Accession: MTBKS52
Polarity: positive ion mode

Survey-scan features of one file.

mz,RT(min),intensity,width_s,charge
186.984,14.05,2.8e1,5,-
101.012,14.05,1.2e1,8,-
531.399,14.05,1.2e1,3,-
790.575,14.05,1.3e1,4,-
102.512,14.05,5.1e0,6,-
399.321,14.06,5.3e0,3,-
114.020,14.07,1.1e1,5,-
144.983,14.07,1.1e1,3,-
154.967,14.07,7.9e0,3,-
466.437,14.09,1.3e1,5,-
483.279,14.09,1.3e1,5,-
575.414,14.09,7.1e0,4,-
145.964,14.11,3.0e1,10,-
466.269,14.11,4.2e1,24,-
284.922,14.12,2.4e1,4,-
241.890,14.12,2.4e1,5,-
578.200,14.12,1.2e1,4,-
100.962,14.13,9.1e0,10,-
141.966,14.14,3.1e1,6,-
115.967,14.14,2.6e1,6,-
185.991,14.14,8.1e0,6,-
715.219,14.14,7.1e0,3,-
101.963,14.14,5.1e0,3,-
117.962,14.15,1.1e1,8,-
114.019,14.15,9.1e0,5,-
223.992,14.16,3.2e1,3,-
101.510,14.16,1.5e1,2,-
663.468,14.16,1.0e1,6,-
102.132,14.16,1.0e1,6,-
302.992,14.16,8.1e0,3,-
448.258,14.17,4.1e1,6,-
505.258,14.18,3.7e1,6,-
110.021,14.18,2.8e1,26,-
144.987,14.18,1.3e1,4,-
115.970,14.19,3.0e1,5,-
158.966,14.19,1.0e1,6,-
290.615,14.20,1.7e1,7,-
464.429,14.20,7.1e0,4,-
101.071,14.21,1.7e1,4,-
478.457,14.21,1.1e1,3,-
622.650,14.21,6.1e0,4,-
280.254,14.22,5.8e0,4,-
506.473,14.22,5.1e0,8,-
539.204,14.22,4.3e1,8,-
117.970,14.23,1.3e1,5,-
140.959,14.23,1.0e1,4,-
125.976,14.23,8.1e0,3,-
496.432,14.23,8.1e0,5,-
541.192,14.24,2.9e1,5,-
646.643,14.24,5.1e0,4,-
728.507,14.25,9.5e0,5,-
101.508,14.26,1.5e1,5,-
540.200,14.27,1.9e1,5,-
596.613,14.27,1.0e1,5,-
408.380,14.27,1.0e1,5,-
102.128,14.27,7.8e0,4,-
141.988,14.28,4.2e1,4,-
505.268,14.28,3.7e1,4,-
483.271,14.28,1.8e1,4,-
550.435,14.28,8.8e0,6,-
313.907,14.28,8.7e0,5,-
117.962,14.28,6.2e0,4,-
112.521,14.29,4.1e1,14,-
284.922,14.29,2.6e1,4,-
568.590,14.29,8.1e0,6,-
620.595,14.29,6.1e0,7,-
448.257,14.30,3.5e1,3,-
540.217,14.31,1.3e1,7,-
256.924,14.31,1.1e1,10,-
149.025,14.31,9.1e0,8,-
687.101,14.31,7.1e0,6,-
112.971,14.31,5.1e0,11,-
101.013,14.32,1.4e1,11,-
270.107,14.33,3.1e1,4,-
183.968,14.33,8.4e0,4,-
554.462,14.33,8.1e0,3,-
101.966,14.33,6.1e0,6,-
241.891,14.33,2.2e1,4,-
422.396,14.33,1.0e1,5,-
100.014,14.34,1.9e1,11,-
110.024,14.35,1.5e1,4,-
312.270,14.35,1.2e1,6,-
622.632,14.35,1.1e1,6,-
927.236,14.35,7.1e0,5,-
534.512,14.35,7.1e0,6,-
245.885,14.36,2.3e1,3,-
225.004,14.36,1.0e1,5,-
399.310,14.36,9.1e0,5,-
115.971,14.37,3.0e1,6,-
141.964,14.37,2.7e1,6,-
674.670,14.37,8.1e0,6,-
140.996,14.38,4.2e1,4,-
422.388,14.38,1.7e1,10,-
487.368,14.38,1.4e1,4,-
270.612,14.38,1.1e1,5,-
270.103,14.38,3.7e1,4,-
449.275,14.38,2.1e1,6,-
537.200,14.38,1.3e1,3,-
746.563,14.38,9.1e0,5,-
245.889,14.39,2.2e1,4,-
102.128,14.39,1.2e1,8,-
112.110,14.39,5.3e0,6,-
438.391,14.40,1.4e1,5,-
715.224,14.40,1.1e1,6,-
581.574,14.40,5.1e0,3,-
111.978,14.40,4.6e0,5,-
142.997,14.42,2.1e1,10,-
686.646,14.42,9.1e0,5,-
153.968,14.42,8.1e0,4,-
508.499,14.42,8.1e0,3,-
117.964,14.42,7.1e0,6,-
578.563,14.43,1.4e1,5,-
377.324,14.43,7.8e0,7,-
311.260,14.44,3.1e1,3,-
165.995,14.44,1.4e1,5,-
185.995,14.44,7.1e0,4,-
271.103,14.44,1.9e1,13,-
483.282,14.44,1.5e1,9,-
144.988,14.44,1.4e1,6,-
494.468,14.44,9.1e0,5,-
652.665,14.44,6.1e0,4,-
542.205,14.45,1.0e1,4,-
156.993,14.45,9.1e0,11,-
295.898,14.45,7.1e0,4,-
647.629,14.45,4.1e0,4,-
145.960,14.46,2.6e1,13,-
532.479,14.46,6.1e0,3,-
110.976,14.46,5.7e0,3,-
223.991,14.47,3.4e1,5,-
112.523,14.49,3.0e1,6,-
541.196,14.49,2.7e1,5,-
507.286,14.49,1.4e1,3,-
102.131,14.49,1.0e1,4,-
454.435,14.49,8.1e0,7,-
146.985,14.49,6.1e0,4,-
311.265,14.49,4.4e1,12,-
270.103,14.49,3.1e1,10,-
101.014,14.49,1.0e1,11,-
506.257,14.49,9.1e0,6,-
182.199,14.50,7.3e0,7,-
485.299,14.51,1.2e1,3,-
506.480,14.51,1.2e1,3,-
715.200,14.51,9.1e0,6,-
144.988,14.52,1.5e1,2,-
494.481,14.52,1.2e1,6,-
544.503,14.52,1.0e1,2,-
188.985,14.52,6.1e0,3,-
110.023,14.53,2.0e1,8,-
546.498,14.53,1.1e1,5,-
684.161,14.53,7.1e0,5,-
102.509,14.53,6.1e0,8,-
186.986,14.54,3.6e1,31,-
284.920,14.54,2.6e1,9,-
286.909,14.54,1.5e1,7,-
154.966,14.54,1.0e1,6,-
470.484,14.54,9.0e0,3,-
109.530,14.54,5.1e0,5,-
541.214,14.54,3.0e1,6,-
505.274,14.55,3.0e1,3,-
245.891,14.55,2.3e1,3,-
145.960,14.55,2.3e1,5,-
483.491,14.55,7.2e0,5,-
101.075,14.56,2.9e1,43,-
448.266,14.57,2.9e1,3,-
540.202,14.58,1.7e1,4,-
542.224,14.58,1.3e1,5,-
546.507,14.58,1.2e1,4,-
476.431,14.58,5.1e0,5,-
541.204,14.59,3.5e1,8,-
539.208,14.59,3.4e1,5,-
552.560,14.59,1.8e1,10,-
522.504,14.59,1.7e1,4,-
604.590,14.59,1.3e1,4,-
602.579,14.59,9.1e0,5,-
100.963,14.59,9.1e0,4,-
102.091,14.59,7.1e0,6,-
532.480,14.60,1.1e1,5,-
149.024,14.60,1.0e1,4,-
146.984,14.60,9.1e0,3,-
572.520,14.60,5.1e0,3,-
257.266,14.61,7.2e0,4,-
187.991,14.61,7.1e0,3,-
530.491,14.61,7.1e0,6,-
102.131,14.62,1.5e1,5,-
138.975,14.62,1.4e1,4,-
562.543,14.62,1.2e1,2,-
137.969,14.62,1.1e1,4,-
504.457,14.62,9.4e0,5,-
576.550,14.63,1.2e1,5,-
149.027,14.63,1.2e1,7,-
466.275,14.64,2.7e1,10,-
518.482,14.64,1.2e1,7,-
619.461,14.64,6.1e0,6,-
654.342,14.65,2.8e1,6,-
256.272,14.65,2.8e1,7,-
223.995,14.65,4.0e1,9,-
505.267,14.65,3.1e1,8,-
507.270,14.65,1.8e1,5,-
367.643,14.65,1.2e1,6,-
113.968,14.65,1.2e1,4,-
291.620,14.65,1.1e1,6,-
312.266,14.65,7.1e0,5,-
101.968,14.65,6.2e0,11,-
142.994,14.66,2.2e1,5,-
286.917,14.66,2.0e1,6,-
470.474,14.66,1.2e1,4,-
271.107,14.66,1.2e1,4,-
664.670,14.67,9.1e0,4,-
113.021,14.68,3.2e1,4,-
100.017,14.68,2.2e1,18,-
144.990,14.68,1.9e1,5,-
496.488,14.68,1.7e1,5,-
543.203,14.68,1.5e1,4,-
606.615,14.68,1.4e1,5,-
113.962,14.68,8.7e0,2,-
368.625,14.68,6.1e0,5,-
623.659,14.68,5.1e0,4,-
592.575,14.69,1.3e1,4,-
137.967,14.70,9.9e0,8,-
539.197,14.71,3.6e1,8,-
284.915,14.71,2.8e1,4,-
536.535,14.71,1.4e1,7,-
676.656,14.71,1.0e1,3,-
114.020,14.71,9.1e0,8,-
448.265,14.72,2.7e1,6,-
137.971,14.73,9.1e0,4,-
715.194,14.74,1.2e1,5,-
113.969,14.74,1.1e1,6,-
927.265,14.74,8.1e0,4,-
578.177,14.74,7.1e0,5,-
291.624,14.74,7.1e0,4,-
658.635,14.74,7.0e0,7,-
270.607,14.74,6.1e0,4,-
112.977,14.74,6.1e0,3,-
564.556,14.75,1.3e1,9,-
452.413,14.75,1.0e1,5,-
482.470,14.76,2.1e1,5,-
590.565,14.76,1.3e1,6,-
576.555,14.76,1.1e1,3,-
525.532,14.76,6.1e0,4,-
338.350,14.76,1.4e1,3,-
574.552,14.76,1.3e1,7,-
663.657,14.76,8.1e0,4,-
438.409,14.76,6.1e0,4,-
566.572,14.77,1.6e1,3,-
256.921,14.77,1.5e1,5,-
507.291,14.77,1.4e1,3,-
652.599,14.77,6.1e0,5,-
665.669,14.77,5.1e0,6,-
101.968,14.77,5.1e0,5,-
492.461,14.78,1.8e1,4,-
582.593,14.78,1.4e1,6,-
588.552,14.78,9.7e0,9,-
652.683,14.78,7.0e0,9,-
101.010,14.79,1.2e1,5,-
688.680,14.79,9.1e0,3,-
633.614,14.79,7.1e0,5,-
500.522,14.79,6.1e0,4,-
505.271,14.80,2.5e1,5,-
506.486,14.80,1.6e1,6,-
636.650,14.80,1.6e1,6,-
506.258,14.80,7.1e0,3,-
290.619,14.80,6.1e0,4,-
110.973,14.80,4.1e0,4,-
186.990,14.81,3.3e1,4,-
100.015,14.81,2.1e1,3,-
313.906,14.81,1.2e1,3,-
507.488,14.81,1.1e1,8,-
490.463,14.81,9.1e0,6,-
102.129,14.82,1.5e1,7,-
619.600,14.82,1.1e1,6,-
183.965,14.82,8.1e0,4,-
686.677,14.82,6.1e0,4,-
562.548,14.82,1.5e1,6,-
658.628,14.82,1.5e1,3,-
630.600,14.82,1.3e1,6,-
927.270,14.82,1.0e1,3,-
147.957,14.82,9.1e0,4,-
285.917,14.83,9.1e0,6,-
485.313,14.83,7.1e0,5,-
186.986,14.84,3.5e1,4,-
286.917,14.84,2.3e1,8,-
466.442,14.84,1.3e1,4,-
283.283,14.84,1.2e1,6,-
113.963,14.84,1.1e1,6,-
284.924,14.85,3.5e1,5,-
464.431,14.85,1.1e1,3,-
102.096,14.85,1.1e1,8,-
565.574,14.85,1.0e1,4,-
100.962,14.86,1.2e1,5,-
142.991,14.87,2.9e1,5,-
158.991,14.87,7.1e0,5,-
556.469,14.87,8.1e0,4,-
273.181,14.87,7.1e0,5,-
564.560,14.88,2.3e1,3,-
566.582,14.88,2.2e1,3,-
466.285,14.88,1.1e1,6,-
554.574,14.89,2.0e1,3,-
114.015,14.89,1.4e1,4,-
245.889,14.90,3.9e1,6,-
578.573,14.90,1.7e1,14,-
125.981,14.90,1.0e1,5,-
593.587,14.90,9.5e0,3,-
101.077,14.91,3.2e1,6,-
494.811,14.91,1.1e1,2,-
144.992,14.92,2.9e1,9,-
596.610,14.92,1.8e1,11,-
591.567,14.92,1.0e1,4,-
524.521,14.93,2.2e1,7,-
518.484,14.93,1.6e1,13,-
111.979,14.93,1.0e1,3,-
514.549,14.93,9.1e0,4,-
672.642,14.93,8.1e0,5,-
519.465,14.93,8.1e0,4,-
101.013,14.93,1.6e1,8,-
600.565,14.93,1.1e1,8,-
113.521,14.94,1.0e1,9,-
506.485,14.95,2.3e1,3,-
566.571,14.95,2.1e1,5,-
498.508,14.95,2.0e1,4,-
561.547,14.95,1.1e1,4,-
313.287,14.96,3.9e1,5,-
146.988,14.96,2.1e1,7,-
112.977,14.96,1.3e1,4,-
137.974,14.96,1.3e1,6,-
638.314,14.96,9.1e0,3,-
241.898,14.97,3.5e1,6,-
520.498,14.97,2.4e1,5,-
650.658,14.97,1.6e1,6,1
466.456,14.97,1.3e1,5,-
112.966,14.97,8.1e0,6,-
131.533,14.97,5.1e0,6,-
156.991,14.98,1.5e1,5,-
525.515,14.98,1.1e1,8,-
565.540,14.98,9.1e0,4,-
303.891,14.98,6.1e0,4,-
482.478,14.98,2.5e1,5,-
594.613,14.98,2.4e1,4,-
564.562,14.98,2.1e1,4,-
539.199,14.99,1.1e1,6,-
449.269,14.99,1.1e1,3,-
588.555,15.00,1.3e1,11,-
154.972,15.00,1.2e1,9,-
182.195,15.00,1.2e1,4,-
658.649,15.00,1.1e1,5,-
716.221,15.00,1.1e1,6,-
141.960,15.01,2.7e1,5,-
138.983,15.01,2.6e1,9,-
646.626,15.01,1.4e1,6,-
623.665,15.01,1.2e1,6,-
674.673,15.01,9.6e0,5,-
170.097,15.01,7.1e0,4,-
580.596,15.02,2.2e1,4,1
574.533,15.02,1.9e1,4,-
592.587,15.02,1.8e1,3,-
224.996,15.03,1.6e1,6,-
496.499,15.04,2.4e1,5,-
580.245,15.04,6.1e0,4,-
453.792,15.04,3.3e1,8,-
509.476,15.04,8.5e0,4,-
371.323,15.04,7.1e0,4,-
113.973,15.05,2.4e1,4,-
160.991,15.05,6.3e0,7,-
538.532,15.06,3.4e1,5,-
552.561,15.06,2.6e1,16,-
102.132,15.06,2.0e1,6,-
465.283,15.06,8.9e0,4,-
658.509,15.06,6.1e0,3,-
580.245,15.06,6.1e0,4,-
508.497,15.07,2.6e1,5,-
620.623,15.07,2.1e1,4,-
646.633,15.07,2.0e1,11,-
102.136,15.07,1.7e1,4,-
576.557,15.08,3.0e1,9,-
550.556,15.08,2.7e1,4,-
551.532,15.08,1.7e1,4,-
686.680,15.08,1.2e1,4,-
102.103,15.08,1.0e1,5,-
774.599,15.08,7.2e0,5,-
146.985,15.09,2.4e1,10,-
616.579,15.09,1.5e1,8,-
113.522,15.09,1.4e1,14,-
109.520,15.09,9.2e0,5,-
110.022,15.09,4.2e1,25,-
606.602,15.09,2.8e1,4,-
590.564,15.09,2.4e1,6,1
638.652,15.09,1.4e1,8,-
153.967,15.09,7.1e0,7,-
526.534,15.10,2.7e1,5,-
562.535,15.10,2.5e1,5,-
622.626,15.10,2.5e1,6,-
286.913,15.10,2.4e1,3,-
644.623,15.10,1.5e1,7,-
539.556,15.10,1.4e1,3,-
143.002,15.11,3.2e1,4,-
100.962,15.11,2.6e1,8,-
580.586,15.11,2.4e1,4,-
137.969,15.11,2.0e1,8,-
600.576,15.11,9.1e0,4,-
273.178,15.11,8.2e0,3,-
